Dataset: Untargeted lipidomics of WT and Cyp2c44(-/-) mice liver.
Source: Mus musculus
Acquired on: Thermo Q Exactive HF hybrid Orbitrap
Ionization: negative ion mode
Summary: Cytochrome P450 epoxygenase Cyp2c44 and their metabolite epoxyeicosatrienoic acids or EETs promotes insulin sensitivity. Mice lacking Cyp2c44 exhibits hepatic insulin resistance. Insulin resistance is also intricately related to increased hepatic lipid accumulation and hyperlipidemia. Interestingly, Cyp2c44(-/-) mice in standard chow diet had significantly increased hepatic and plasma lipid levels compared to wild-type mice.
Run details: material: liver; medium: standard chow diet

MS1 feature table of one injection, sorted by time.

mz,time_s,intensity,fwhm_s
522.425,381,1.7e5,9
381.301,381,1.7e5,10
355.250,381,1.7e5,4
325.130,381,1.7e5,10
274.101,381,1.6e5,10
739.573,381,1.6e5,11
751.536,381,1.5e5,16
259.155,381,1.4e5,17
684.513,381,1.4e5,9
411.276,382,8.6e5,6
872.531,382,2.2e5,11
802.488,382,1.9e5,10
405.241,382,1.8e5,7
712.442,382,1.7e5,11
528.436,382,1.6e5,10
399.202,382,1.6e5,10
359.208,382,1.6e5,9
657.493,382,1.5e5,8
415.234,382,1.5e5,6
271.155,382,1.4e5,9
582.341,383,9.3e5,4
313.275,383,8.9e5,17
381.265,383,6.1e5,6
353.143,383,4.1e5,5
357.302,383,2.5e5,7
896.532,383,2.2e5,6
355.177,383,1.4e5,9
299.224,383,1.3e5,10
345.119,383,1.3e5,7
487.356,384,1.5e5,4
375.255,385,3.3e5,5
283.264,385,3.3e5,4
899.550,385,1.5e5,4
784.478,387,3.6e5,5
427.271,389,1.0e6,4
231.088,389,8.9e5,19
669.531,389,8.6e5,4
627.484,389,8.5e5,6
493.390,389,8.3e5,15
273.135,389,6.5e5,19
